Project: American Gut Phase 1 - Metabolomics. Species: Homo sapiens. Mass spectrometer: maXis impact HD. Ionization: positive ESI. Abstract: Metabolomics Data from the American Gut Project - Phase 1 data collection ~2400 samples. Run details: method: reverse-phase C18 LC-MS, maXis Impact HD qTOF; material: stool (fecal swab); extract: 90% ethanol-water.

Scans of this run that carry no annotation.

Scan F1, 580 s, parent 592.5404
x=137.096 y=202, x=165.086 y=999, x=166.094 y=242, x=215.172 y=235, x=229.155 y=157, x=245.139 y=339, x=285.016 y=157, x=291.271 y=144, x=296.311 y=176, x=309.187 y=189, x=311.289 y=170, x=348.258 y=150, x=429.366 y=463, x=514.533 y=157, x=561.355 y=144, x=575.762 y=196, x=589.392 y=307, x=589.430 y=385, x=589.518 y=307, x=590.362 y=307, x=590.422 y=333, x=590.531 y=326

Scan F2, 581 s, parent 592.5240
x=101.072 y=53, x=109.097 y=85, x=122.072 y=65, x=146.115 y=78, x=147.061 y=68, x=147.119 y=70, x=149.126 y=56, x=163.145 y=78, x=165.090 y=999, x=166.089 y=208, x=239.106 y=70, x=265.252 y=114, x=311.293 y=85, x=429.366 y=97, x=430.385 y=126, x=573.404 y=87, x=577.409 y=58, x=589.378 y=114, x=589.424 y=114, x=589.504 y=160, x=590.387 y=75, x=590.424 y=160

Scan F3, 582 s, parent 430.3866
x=126.058 y=53, x=149.094 y=89, x=152.083 y=53, x=159.080 y=60, x=163.114 y=84, x=163.194 y=49, x=164.081 y=84, x=164.105 y=73, x=165.092 y=999, x=166.092 y=160, x=167.067 y=60, x=176.086 y=49, x=177.090 y=89, x=177.130 y=82, x=187.121 y=58, x=191.108 y=131, x=192.107 y=62, x=205.123 y=269, x=207.103 y=124, x=331.264 y=84, x=343.037 y=76, x=428.310 y=116

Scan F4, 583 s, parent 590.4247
x=95.085 y=40, x=137.098 y=43, x=162.060 y=43, x=165.091 y=999, x=166.098 y=37, x=177.085 y=61, x=247.239 y=37, x=255.284 y=47, x=267.167 y=45, x=359.078 y=40, x=395.392 y=58, x=429.376 y=104, x=504.409 y=39, x=574.741 y=52, x=587.346 y=37, x=587.408 y=71, x=587.448 y=39, x=587.555 y=105, x=588.382 y=52, x=588.410 y=50, x=588.567 y=71, x=588.891 y=42

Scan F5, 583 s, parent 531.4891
x=95.061 y=58, x=101.069 y=187, x=119.088 y=69, x=146.915 y=75, x=147.910 y=75, x=157.124 y=63, x=160.914 y=66, x=179.087 y=72, x=201.869 y=63, x=215.994 y=63, x=290.796 y=92, x=314.745 y=92, x=340.166 y=60, x=361.041 y=60, x=371.043 y=66, x=398.371 y=92, x=497.171 y=52, x=515.078 y=86, x=529.352 y=98, x=529.532 y=75, x=529.562 y=55, x=531.485 y=999

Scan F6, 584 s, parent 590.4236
x=136.039 y=35, x=145.095 y=48, x=165.091 y=999, x=166.094 y=50, x=184.885 y=38, x=205.091 y=36, x=205.119 y=42, x=229.124 y=54, x=262.251 y=36, x=272.161 y=45, x=297.131 y=38, x=310.307 y=47, x=311.290 y=39, x=356.983 y=44, x=577.455 y=68, x=587.416 y=99, x=587.550 y=219, x=588.352 y=42, x=588.394 y=72, x=588.549 y=113, x=588.588 y=51, x=588.655 y=57

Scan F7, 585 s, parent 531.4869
x=97.051 y=32, x=101.068 y=51, x=144.099 y=30, x=190.016 y=38, x=268.077 y=31, x=289.212 y=28, x=319.306 y=24, x=350.944 y=24, x=361.136 y=37, x=380.791 y=27, x=431.357 y=27, x=452.319 y=21, x=461.014 y=29, x=467.231 y=31, x=487.817 y=22, x=528.398 y=27, x=529.335 y=69, x=529.375 y=80, x=529.548 y=49, x=529.590 y=43, x=529.839 y=32, x=531.490 y=999

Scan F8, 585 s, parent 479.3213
x=98.984 y=136, x=124.939 y=50, x=134.087 y=27, x=151.075 y=31, x=158.075 y=31, x=159.948 y=24, x=177.109 y=25, x=207.104 y=38, x=223.128 y=25, x=238.054 y=24, x=242.923 y=24, x=267.173 y=51, x=274.154 y=28, x=307.862 y=30, x=311.137 y=57, x=362.207 y=39, x=390.854 y=36, x=430.285 y=24, x=435.387 y=41, x=474.180 y=27, x=477.163 y=24, x=479.325 y=999

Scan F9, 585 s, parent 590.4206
x=85.102 y=116, x=87.054 y=66, x=124.086 y=52, x=142.936 y=48, x=165.090 y=999, x=175.134 y=102, x=186.131 y=84, x=198.013 y=48, x=198.968 y=48, x=205.119 y=46, x=307.928 y=50, x=313.194 y=56, x=350.993 y=48, x=429.385 y=86, x=430.373 y=152, x=451.039 y=58, x=475.316 y=46, x=587.424 y=118, x=587.544 y=255, x=588.386 y=134, x=588.552 y=142, x=588.891 y=60

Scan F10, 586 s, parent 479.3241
x=98.984 y=172, x=116.990 y=42, x=124.936 y=24, x=159.004 y=28, x=170.026 y=31, x=243.941 y=22, x=254.037 y=22, x=256.296 y=26, x=267.175 y=23, x=272.974 y=26, x=282.064 y=20, x=298.095 y=34, x=309.119 y=28, x=311.132 y=103, x=312.143 y=20, x=329.130 y=20, x=343.229 y=25, x=357.242 y=20, x=357.747 y=22, x=418.721 y=26, x=423.721 y=38, x=479.322 y=999

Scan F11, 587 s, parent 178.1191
x=95.060 y=95, x=117.058 y=57, x=119.050 y=247, x=121.039 y=57, x=121.077 y=57, x=136.087 y=122, x=137.083 y=62, x=161.082 y=52, x=178.123 y=999

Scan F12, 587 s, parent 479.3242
x=91.038 y=24, x=98.983 y=183, x=100.987 y=17, x=124.940 y=61, x=140.899 y=17, x=149.957 y=20, x=157.102 y=19, x=194.093 y=18, x=215.142 y=15, x=244.079 y=17, x=261.171 y=23, x=267.171 y=38, x=310.998 y=15, x=311.130 y=35, x=314.059 y=17, x=414.193 y=17, x=414.948 y=19, x=421.185 y=18, x=435.360 y=28, x=446.356 y=21, x=477.411 y=23, x=479.323 y=999
